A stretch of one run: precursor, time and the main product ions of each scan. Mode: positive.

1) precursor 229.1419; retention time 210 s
peak_list = [(97.1032, 18), (99.0782, 6), (105.0374, 16), (121.1033, 9), (124.0797, 19), (125.0952, 13), (128.0763, 8), (149.0616, 29), (149.9836, 3), (153.0980, 9), (156.1143, 9), (167.0423, 6), (168.0992, 10), (171.1037, 7), (176.9722, 5), (177.1261, 8), (182.0891, 8), (189.1114, 27), (193.0925, 8), (194.1276, 9), (210.0818, 6), (210.1488, 7), (211.1057, 9), (211.1347, 9), (212.1660, 8), (213.1092, 7), (229.1386, 100)]

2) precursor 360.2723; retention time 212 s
peak_list = [(97.1041, 6), (105.0276, 15), (107.0502, 8), (137.0943, 8), (159.0848, 7), (163.0778, 100), (164.0569, 8), (164.0728, 8), (164.0907, 8), (172.0521, 8), (181.1239, 6), (182.1933, 6), (198.1490, 8), (216.1530, 7), (217.1591, 9), (222.0883, 9), (246.1701, 11), (256.1666, 7), (265.0529, 6), (267.1059, 5), (311.2198, 13), (319.1617, 6), (325.1907, 6), (328.1140, 9), (342.2339, 8), (342.2812, 9), (343.1615, 7), (360.2692, 56)]

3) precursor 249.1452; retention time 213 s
peak_list = [(125.1009, 7), (168.1495, 4), (171.1044, 4), (180.1022, 4), (184.1381, 4), (189.0200, 4), (190.0867, 3), (195.1557, 4), (199.0702, 3), (225.0661, 4), (231.1374, 9), (232.1123, 3), (233.1038, 4), (247.0783, 4), (249.1433, 100)]

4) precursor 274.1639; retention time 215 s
peak_list = [(95.0769, 6), (139.0740, 6), (140.0959, 7), (143.0580, 7), (167.0543, 10), (172.1414, 5), (175.0756, 5), (178.9884, 6), (193.1442, 5), (232.1043, 7), (235.1186, 9), (236.1601, 7), (238.1636, 6), (241.0345, 7), (245.0665, 9), (251.0460, 5), (255.1774, 6), (256.1817, 13), (257.0977, 4), (257.1454, 8), (258.1864, 6), (262.0953, 4), (272.1266, 7), (272.2428, 8), (274.1641, 100)]

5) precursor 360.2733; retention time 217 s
peak_list = [(99.0486, 3), (105.0254, 6), (109.1018, 3), (128.1035, 4), (163.0764, 66), (164.0789, 5), (165.0900, 5), (174.1460, 35), (184.0982, 3), (198.1441, 5), (211.1281, 6), (244.1515, 5), (246.1553, 4), (246.1768, 12), (293.1807, 3), (293.2199, 4), (299.2722, 3), (311.1000, 4), (311.1654, 4), (311.2208, 9), (312.2154, 3), (342.1897, 4), (342.2348, 7), (342.2610, 7), (343.2447, 3), (358.2183, 3), (358.2578, 6), (360.2717, 100)]

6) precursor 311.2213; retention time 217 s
peak_list = [(113.0635, 18), (137.0189, 19), (140.1460, 17), (153.1252, 20), (159.1161, 17), (163.0853, 19), (169.1257, 28), (176.1413, 20), (177.0463, 18), (177.1270, 28), (179.1041, 32), (193.1734, 18), (203.1344, 28), (211.1187, 22), (237.1089, 18), (250.1800, 19), (275.1803, 32), (282.0677, 30), (289.8205, 20), (291.1989, 39), (292.2191, 59), (293.1574, 19), (293.1976, 100), (293.2348, 19), (295.1301, 19), (309.1185, 18), (309.1705, 20), (309.2117, 21)]

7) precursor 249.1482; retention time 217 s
peak_list = [(82.9967, 9), (95.0520, 10), (125.0231, 4), (149.0838, 12), (171.1021, 7), (175.0969, 5), (189.1263, 10), (190.9516, 6), (193.0495, 10), (196.9959, 13), (205.1238, 13), (206.1956, 14), (212.9953, 8), (224.9264, 7), (231.1314, 6), (235.0563, 6), (249.1451, 100)]

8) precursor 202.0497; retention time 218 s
peak_list = [(98.1039, 21), (101.0892, 15), (127.0596, 13), (138.0995, 18), (145.0576, 21), (165.1227, 13), (183.1416, 16), (185.1009, 10), (185.1078, 15), (185.1375, 22), (202.0516, 100)]

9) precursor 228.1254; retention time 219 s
peak_list = [(81.0311, 9), (89.0575, 17), (95.0851, 24), (99.0446, 15), (105.0355, 28), (107.0849, 11), (109.0907, 8), (114.0546, 12), (121.0248, 13), (135.1078, 16), (149.0604, 100), (150.0689, 11), (163.1427, 18), (171.0916, 12), (172.1395, 12), (179.0242, 16), (182.1649, 16), (185.1107, 21), (191.1309, 13), (193.1148, 11), (209.1067, 33), (209.1472, 9), (211.0959, 79), (211.1467, 22), (211.1687, 16), (212.1051, 17), (213.9893, 13), (215.0199, 13)]

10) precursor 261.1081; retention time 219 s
peak_list = [(172.1042, 6), (177.0882, 4), (182.1225, 5), (188.9894, 5), (197.0443, 7), (208.1124, 6), (215.0228, 5), (225.1388, 7), (228.0755, 7), (237.0617, 4), (239.2384, 9), (242.1428, 5), (245.1078, 3), (246.1429, 6), (259.1053, 5), (261.1065, 100)]

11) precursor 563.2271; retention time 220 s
peak_list = [(233.0764, 4), (249.1115, 23), (250.1122, 4), (337.0242, 4), (337.1054, 100), (338.0611, 4), (338.1052, 21), (339.1066, 5)]

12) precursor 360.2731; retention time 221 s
peak_list = [(100.0391, 3), (105.0345, 5), (125.0902, 1), (155.1033, 4), (163.0404, 4), (163.0705, 13), (165.0546, 2), (167.1088, 1), (170.1175, 2), (172.1277, 5), (173.1135, 5), (174.1233, 3), (174.1498, 14), (175.1538, 3), (177.1140, 2), (180.1012, 1), (228.1644, 4), (229.1604, 3), (244.1592, 1), (246.1669, 30), (247.1734, 9), (291.1943, 2), (301.2737, 1), (323.1737, 2), (324.2298, 1), (342.2686, 1), (358.2574, 6), (360.2723, 100)]

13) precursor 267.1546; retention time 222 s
peak_list = [(95.0836, 16), (105.0324, 9), (117.0652, 9), (119.0814, 15), (123.0805, 4), (149.1257, 12), (158.1126, 11), (159.0431, 6), (163.1128, 10), (167.0591, 10), (170.0838, 16), (177.1241, 8), (178.1226, 16), (184.1183, 15), (187.0462, 12), (187.1186, 17), (189.1197, 11), (194.0443, 10), (195.0847, 10), (220.1470, 5), (222.1139, 13), (223.0875, 6), (225.1063, 9), (250.1238, 6), (250.2253, 10), (251.1662, 12), (265.1424, 9), (267.1576, 100)]

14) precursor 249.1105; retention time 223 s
peak_list = [(93.0713, 11), (109.1069, 17), (173.0105, 11), (175.0851, 14), (191.1110, 12), (203.1026, 12), (205.1120, 7), (213.1407, 28), (215.0873, 7), (220.1777, 11), (223.1521, 11), (231.0960, 8), (247.0818, 10), (249.1143, 100)]

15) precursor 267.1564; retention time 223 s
peak_list = [(99.0895, 13), (109.0992, 13), (137.0593, 16), (165.0819, 10), (168.0844, 15), (170.0513, 10), (170.0904, 27), (184.1080, 7), (223.1262, 14), (231.0894, 16), (233.1555, 17), (234.0947, 3), (234.1458, 8), (249.1566, 16), (250.0639, 7), (251.1929, 18), (256.0753, 21), (263.1321, 12), (265.0754, 9), (265.1494, 8), (267.1553, 100)]

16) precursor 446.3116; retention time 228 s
peak_list = [(100.0745, 5), (113.0886, 7), (158.0786, 6), (160.0978, 21), (161.0988, 6), (172.1466, 5), (212.1120, 5), (227.1290, 6), (233.0797, 33), (234.0671, 9), (234.0813, 8), (234.1229, 6), (235.1264, 8), (237.1549, 12), (243.1771, 5), (256.1489, 6), (293.2097, 6), (311.2210, 6), (332.2038, 26), (333.2018, 8), (364.2861, 5), (366.1713, 5), (428.2986, 7), (429.2122, 6), (429.2441, 5), (444.2982, 11), (444.3390, 5), (446.3162, 100)]

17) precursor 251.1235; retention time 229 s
peak_list = [(117.0694, 4), (147.1247, 3), (153.0904, 3), (155.1382, 3), (167.1055, 2), (180.1404, 5), (191.1281, 3), (215.1733, 2), (223.1107, 5), (233.1267, 2), (235.0808, 3), (247.0829, 3), (249.1560, 2), (251.1264, 100)]

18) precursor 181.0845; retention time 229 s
peak_list = [(105.0374, 71), (106.0347, 55), (107.0792, 59), (123.0443, 62), (141.9529, 41), (159.9689, 100), (163.0637, 58)]

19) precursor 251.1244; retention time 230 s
peak_list = [(90.9750, 71), (98.9859, 76), (111.9698, 30), (113.1114, 30), (127.0755, 78), (163.0880, 100), (177.0890, 46), (179.1703, 71), (187.0591, 58), (198.0952, 56), (214.1260, 54), (215.1279, 20), (219.1097, 40), (229.0319, 16), (235.2096, 48), (248.0852, 71), (248.7329, 34)]

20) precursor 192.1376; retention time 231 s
peak_list = [(105.0696, 100), (122.1018, 59), (123.0584, 12), (131.1077, 38), (134.9937, 35), (157.0956, 32)]

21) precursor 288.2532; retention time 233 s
peak_list = [(120.1426, 6), (121.1053, 12), (123.0391, 6), (123.1092, 3), (137.0959, 9), (149.1365, 5), (155.1060, 8), (161.1347, 9), (199.1593, 8), (211.1456, 13), (211.2085, 22), (212.1449, 2), (212.2233, 10), (227.0712, 4), (228.1219, 6), (233.1796, 8), (236.1935, 8), (247.0411, 10), (253.1582, 6), (269.0910, 8), (269.1714, 25), (270.1707, 7), (271.1537, 15), (286.1604, 10), (286.2293, 7), (288.2505, 100)]

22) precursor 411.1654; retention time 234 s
peak_list = [(95.0472, 26), (141.0881, 30), (149.0965, 39), (167.1090, 31), (177.0834, 29), (180.0345, 32), (199.0484, 28), (205.1314, 36), (213.1202, 31), (219.1623, 27), (237.1074, 26), (237.1532, 26), (249.1556, 39), (267.1597, 32), (274.1779, 33), (283.0751, 29), (291.0825, 25), (295.1947, 25), (307.1131, 27), (327.0861, 33), (351.1357, 100), (377.2714, 31), (393.2208, 26), (394.2630, 32), (409.0873, 29), (409.1871, 49), (409.2145, 43), (409.2471, 53)]

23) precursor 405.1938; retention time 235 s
peak_list = [(105.0340, 41), (123.0703, 51), (131.0804, 42), (155.1073, 36), (165.0953, 40), (194.1112, 36), (197.1075, 40), (204.1617, 34), (209.1176, 37), (221.0825, 38), (227.1285, 100), (233.0678, 49), (233.1147, 34), (243.1216, 73), (244.0925, 32), (252.1601, 51), (268.0132, 44), (268.1241, 42), (269.0713, 31), (269.1425, 53), (289.0992, 35), (310.2460, 36), (346.2448, 38), (359.1406, 32), (386.1903, 35), (386.2472, 87), (387.2075, 99), (388.1839, 47)]

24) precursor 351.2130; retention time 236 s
peak_list = [(99.0453, 7), (101.0602, 8), (151.0759, 8), (152.0859, 8), (163.1119, 9), (189.1216, 8), (194.1532, 8), (195.0977, 8), (218.1272, 9), (219.0989, 9), (229.0629, 7), (234.0760, 9), (235.9886, 9), (273.0567, 8), (285.0485, 8), (291.1167, 14), (294.1603, 9), (313.1410, 8), (316.1981, 20), (316.2309, 8), (317.2167, 8), (333.2976, 12), (334.1930, 13), (349.0910, 14), (349.1360, 14), (349.1626, 17), (349.1940, 29), (351.2112, 100)]

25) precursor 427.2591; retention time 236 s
peak_list = [(97.1026, 11), (98.0589, 11), (118.0628, 12), (126.0929, 10), (128.0760, 13), (129.1390, 9), (135.0471, 12), (149.0371, 11), (159.0185, 12), (172.1203, 12), (173.0898, 9), (181.0876, 13), (211.0875, 10), (227.0714, 10), (251.0221, 13), (265.1359, 13), (278.1730, 14), (282.0994, 11), (299.1359, 9), (322.1605, 13), (335.2129, 30), (337.2190, 15), (363.3023, 11), (399.2968, 10), (408.3311, 10), (425.2312, 25), (425.2636, 26), (427.2570, 100)]

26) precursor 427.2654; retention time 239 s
peak_list = [(83.0483, 2), (109.0719, 2), (118.0876, 2), (126.0957, 2), (151.0962, 2), (165.1249, 1), (179.1152, 2), (183.0897, 2), (221.1576, 2), (234.0627, 2), (236.0786, 2), (263.1737, 1), (275.2014, 1), (277.1346, 2), (285.0547, 1), (291.2081, 1), (302.1986, 3), (307.0842, 1), (309.2060, 2), (310.1261, 1), (312.1295, 1), (327.1881, 2), (331.2068, 2), (335.2131, 1), (408.2712, 1), (425.1942, 2), (425.2364, 6), (427.2646, 100)]

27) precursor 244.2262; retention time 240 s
peak_list = [(95.0482, 7), (98.1091, 5), (99.0465, 4), (105.0340, 4), (107.0864, 4), (125.0957, 5), (133.1020, 4), (139.1128, 5), (150.0962, 4), (155.0326, 5), (173.0456, 4), (182.1825, 4), (183.1653, 11), (191.1714, 7), (203.0287, 5), (207.1414, 4), (208.1445, 4), (209.1956, 15), (209.9314, 5), (211.1284, 5), (225.1088, 5), (226.1324, 4), (227.1344, 5), (227.1914, 7), (232.0965, 6), (235.0724, 4), (242.2086, 5), (244.2246, 100)]

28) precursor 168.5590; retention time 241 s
peak_list = [(105.0173, 29), (105.0331, 100), (123.0768, 13), (154.0925, 25), (154.9783, 24)]

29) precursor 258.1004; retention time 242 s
peak_list = [(105.0330, 59), (106.0377, 6), (116.9851, 6), (138.9839, 5), (160.9725, 10), (160.9927, 23), (163.0743, 100), (164.0788, 75), (165.0824, 14), (169.0842, 5), (179.0040, 15), (181.1493, 6), (185.8855, 5), (187.1480, 6), (189.0444, 9), (191.0420, 7), (197.0086, 26), (215.0226, 31), (221.1553, 7), (222.1100, 6), (229.0294, 6), (239.1009, 8), (239.1256, 15), (239.1721, 7), (240.1345, 34), (240.2460, 7), (249.0850, 8), (258.1025, 63)]

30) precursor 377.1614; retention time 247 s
peak_list = [(100.0436, 3), (105.0356, 8), (160.9908, 17), (161.9987, 3), (179.0040, 8), (191.0623, 4), (197.0095, 11), (197.0813, 7), (209.0646, 4), (215.0215, 14), (237.0483, 4), (258.1007, 100), (259.0767, 4), (259.0980, 6), (277.0790, 5), (295.0847, 19), (296.0854, 6), (313.0929, 11)]

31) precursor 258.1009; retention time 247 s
peak_list = [(105.0349, 25), (117.0801, 13), (117.0925, 12), (118.0931, 19), (160.9679, 10), (160.9904, 21), (163.0741, 100), (164.0791, 70), (165.0821, 17), (170.1181, 21), (173.0505, 9), (178.9743, 12), (178.9970, 21), (185.0632, 9), (197.0052, 31), (215.0203, 42), (216.0287, 11), (217.0252, 15), (238.0216, 11), (239.1282, 19), (240.0943, 12), (240.1291, 37), (240.1981, 85), (241.1442, 12), (241.1819, 15), (242.1859, 9), (255.0522, 11), (258.1021, 60)]

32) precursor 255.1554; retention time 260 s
peak_list = [(105.0186, 11), (105.0354, 16), (111.0810, 6), (115.0760, 6), (117.0954, 5), (123.0406, 6), (150.0817, 7), (156.1056, 5), (163.0746, 45), (164.0730, 8), (167.1127, 5), (170.0912, 4), (179.0635, 12), (192.1814, 4), (194.2064, 8), (195.1386, 6), (209.1481, 5), (213.1098, 7), (215.0229, 5), (219.2055, 4), (221.1558, 4), (227.0955, 7), (236.8185, 4), (237.1221, 5), (237.1825, 5), (239.1301, 31), (240.1300, 4), (255.1559, 100)]

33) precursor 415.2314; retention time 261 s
peak_list = [(95.0875, 12), (130.1234, 46), (169.1138, 12), (171.0993, 10), (189.1131, 26), (200.1686, 11), (205.1215, 9), (209.1142, 16), (227.1052, 13), (227.1331, 21), (228.1907, 10), (230.1549, 12), (230.2114, 100), (231.2028, 10), (231.2236, 12), (261.1046, 23), (287.0721, 10), (293.2072, 11), (295.1548, 20), (300.2029, 15), (302.2123, 43), (303.2386, 23), (311.1589, 14), (311.2147, 11), (397.3196, 13), (398.2277, 10), (398.3282, 16), (413.2848, 16)]

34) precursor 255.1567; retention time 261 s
peak_list = [(95.0833, 22), (98.0984, 14), (105.0233, 27), (115.0795, 22), (125.0885, 24), (139.0478, 27), (143.1023, 22), (152.0793, 29), (153.0718, 25), (163.0726, 100), (169.0633, 26), (170.1505, 26), (179.1203, 27), (179.1776, 20), (185.1354, 15), (191.1387, 29), (195.1272, 35), (218.1230, 17), (219.1429, 11), (225.0879, 22), (236.1729, 25), (237.1017, 22), (237.2095, 13), (238.2256, 18), (239.1199, 41), (242.3008, 12), (245.0629, 27), (253.2514, 22)]

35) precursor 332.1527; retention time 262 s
peak_list = [(99.0757, 6), (105.0332, 6), (107.0527, 6), (110.1006, 4), (111.0794, 7), (137.0545, 5), (142.1635, 4), (149.0256, 10), (149.0595, 100), (150.0516, 7), (150.1290, 4), (167.1497, 5), (168.0986, 4), (178.1274, 4), (182.1900, 4), (203.1360, 5), (211.0557, 4), (212.1340, 5), (253.0730, 5), (295.1318, 4), (295.2291, 11), (312.1942, 4), (312.2240, 5), (313.1987, 4), (315.1165, 11), (315.1924, 7), (330.2679, 4), (330.3063, 6)]

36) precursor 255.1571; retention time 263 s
peak_list = [(100.0688, 31), (105.0201, 27), (105.0390, 24), (117.0893, 30), (135.0722, 18), (135.1012, 18), (163.0324, 28), (163.0731, 100), (163.1457, 20), (163.9143, 10), (167.1095, 20), (170.1936, 21), (182.0292, 5), (185.1127, 13), (193.1523, 19), (194.1552, 19), (213.1916, 18), (219.2235, 23), (236.1217, 17), (236.1655, 22), (237.1580, 16), (237.1743, 20), (237.2215, 19), (239.0990, 22), (239.1234, 74)]

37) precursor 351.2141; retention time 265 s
peak_list = [(95.0869, 3), (107.0333, 3), (123.1145, 3), (124.0659, 3), (125.0918, 2), (143.1102, 3), (155.1124, 2), (161.1237, 2), (164.1561, 2), (165.0883, 2), (166.1226, 4), (169.0990, 2), (179.1274, 3), (181.0509, 2), (206.1494, 3), (231.0904, 2), (241.1026, 2), (265.1384, 2), (274.1848, 2), (277.0779, 2), (279.2195, 2), (333.2006, 3), (334.2489, 2), (335.2180, 2), (336.1448, 2), (336.3014, 2), (349.2000, 19), (351.2112, 100)]

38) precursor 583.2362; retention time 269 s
peak_list = [(119.0887, 5), (127.1147, 4), (158.1153, 4), (183.1134, 8), (193.1308, 5), (201.1310, 6), (247.0942, 4), (261.0969, 6), (262.1477, 4), (283.1181, 4), (287.2806, 5), (298.2755, 8), (336.1938, 4), (337.1071, 6), (343.0960, 5), (345.0847, 5), (349.1765, 4), (365.1322, 4), (403.1578, 9), (403.1915, 6), (463.1832, 10), (468.1631, 4), (523.2002, 11), (524.2332, 9), (567.2751, 4), (581.3234, 8), (581.3707, 6), (583.2317, 100)]

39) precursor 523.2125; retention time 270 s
peak_list = [(105.0313, 5), (123.0418, 4), (159.1304, 6), (183.1183, 7), (190.1349, 5), (197.1193, 4), (201.1071, 5), (206.1103, 5), (241.1378, 5), (261.0914, 6), (265.1506, 4), (281.1582, 5), (286.2417, 4), (286.2728, 9), (293.2096, 4), (298.2413, 6), (298.2719, 9), (299.2816, 6), (309.1607, 9), (337.1042, 15), (383.1956, 5), (403.1688, 10), (404.1610, 5), (463.1463, 8), (463.1891, 16), (507.3014, 4), (521.2639, 5), (523.2172, 100)]

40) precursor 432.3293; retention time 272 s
peak_list = [(125.0646, 2), (132.0665, 12), (133.1017, 2), (150.0589, 3), (165.1313, 2), (179.1461, 1), (184.0422, 2), (197.1202, 2), (199.1664, 2), (225.1070, 2), (233.0715, 2), (239.1679, 3), (245.1543, 2), (247.2359, 2), (259.2091, 2), (277.2144, 2), (298.1907, 2), (389.2698, 2), (396.2968, 5), (397.3218, 2), (414.2475, 2), (414.3148, 27), (415.2651, 2), (415.3128, 8), (416.3413, 2), (430.2606, 4), (430.3225, 8), (432.3291, 100)]

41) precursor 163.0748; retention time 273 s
peak_list = [(91.0508, 13), (105.0339, 29), (163.0712, 100)]

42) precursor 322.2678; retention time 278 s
peak_list = [(95.0833, 4), (109.0917, 3), (153.0908, 4), (159.1234, 5), (167.1062, 2), (180.1347, 4), (181.0842, 3), (197.0158, 4), (206.1170, 2), (207.1711, 4), (208.1358, 11), (235.2068, 4), (261.1691, 4), (266.1439, 4), (267.1236, 2), (277.0944, 4), (295.0628, 4), (303.2100, 2), (304.2113, 4), (305.1499, 5), (305.2422, 6), (306.2050, 2), (306.2432, 2), (322.2706, 100)]

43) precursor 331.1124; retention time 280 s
peak_list = [(95.0832, 9), (105.0340, 18), (109.0553, 16), (121.0255, 7), (134.0787, 8), (139.1157, 10), (149.0186, 11), (149.0592, 100), (150.0664, 7), (156.1387, 12), (165.0514, 76), (166.0524, 10), (166.0647, 12), (173.1117, 16), (195.1701, 7), (200.1297, 8), (201.0476, 9), (211.1115, 11), (211.1389, 9), (224.0842, 14), (239.1396, 10), (243.2081, 7), (277.2104, 7), (278.2224, 13), (293.2160, 9), (295.2295, 11), (329.1256, 10), (329.1790, 10)]

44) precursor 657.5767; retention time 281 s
peak_list = [(300.2869, 100), (301.2915, 17), (358.2209, 3), (358.2943, 47), (359.2955, 10)]

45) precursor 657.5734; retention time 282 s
peak_list = [(247.2448, 4), (300.2878, 100), (301.2881, 29), (302.3014, 3), (353.1027, 4), (358.2924, 34), (359.2980, 5)]

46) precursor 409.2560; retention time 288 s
peak_list = [(95.0849, 5), (149.0249, 5), (167.1040, 7), (184.0793, 11), (191.1413, 5), (207.1393, 6), (213.1647, 6), (227.1183, 5), (235.1199, 5), (239.1010, 5), (253.1104, 5), (272.0865, 6), (281.1041, 7), (299.1734, 5), (299.2066, 6), (317.1832, 9), (320.1379, 6), (331.1031, 6), (339.2304, 5), (369.1371, 6), (371.1747, 5), (375.1298, 5), (384.1672, 6), (391.3376, 6), (407.1685, 8), (407.2120, 5), (407.2500, 17), (409.2560, 100)]

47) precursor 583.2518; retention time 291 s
peak_list = [(269.1354, 11), (333.1978, 3), (335.2195, 5), (337.0374, 4), (337.1054, 100), (337.2366, 10), (338.1077, 15), (365.1523, 4), (581.2656, 3)]

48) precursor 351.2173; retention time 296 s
peak_list = [(95.0779, 53), (119.0832, 49), (121.0925, 44), (125.0970, 33), (151.1028, 37), (155.0795, 37), (173.1086, 37), (175.0965, 33), (179.1159, 42), (179.1331, 46), (186.1261, 33), (187.1188, 38), (187.1536, 38), (222.1965, 36), (253.0711, 33), (263.0903, 50), (266.2526, 33), (277.1773, 36), (277.2085, 39), (293.2234, 31), (316.1651, 35), (317.0244, 44), (325.0998, 33), (332.1881, 43), (333.2956, 55), (334.2203, 35), (336.2268, 31), (349.1854, 100)]

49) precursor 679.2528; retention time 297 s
peak_list = [(184.0742, 5), (335.0889, 5), (337.1043, 57), (338.1072, 13), (365.1360, 100), (365.1919, 4), (366.1388, 28), (367.1247, 5), (367.2170, 4)]

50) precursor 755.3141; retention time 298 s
peak_list = [(105.0721, 4), (107.0501, 4), (177.0941, 5), (185.0995, 4), (195.1180, 6), (196.1099, 4), (253.1627, 9), (300.3064, 4), (313.1844, 7), (369.1861, 6), (389.1855, 3), (395.1816, 8), (455.2130, 5), (456.2216, 3), (515.2216, 3), (515.2376, 4), (516.1960, 3), (575.2143, 5), (575.2445, 4), (635.2247, 9), (635.2703, 15), (636.2548, 4), (695.2886, 20), (696.2991, 7), (697.2887, 5), (739.4050, 4), (753.3693, 5), (755.3085, 100)]

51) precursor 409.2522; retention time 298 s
peak_list = [(104.0588, 5), (108.0424, 6), (124.0888, 4), (127.0739, 6), (130.0302, 6), (144.1411, 5), (180.0701, 5), (203.1187, 4), (205.1676, 5), (219.0221, 4), (221.0353, 5), (263.1605, 6), (269.1318, 10), (297.2356, 5), (300.1902, 5), (305.2223, 5), (312.2912, 5), (337.2227, 5), (342.2198, 6), (344.2268, 4), (349.2023, 6), (375.2258, 5), (389.2203, 6), (391.2656, 4), (393.2738, 5), (407.2406, 18), (407.3093, 5), (409.2553, 100)]

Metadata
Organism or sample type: Homo sapiens
Acquired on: maXis
Sample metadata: extract: 80% methanol; clinical group: deceased; material: skin swab; method: reverse phase C18, positive ESI, maXis II; treatment: decomposition of donor body outdoors
Data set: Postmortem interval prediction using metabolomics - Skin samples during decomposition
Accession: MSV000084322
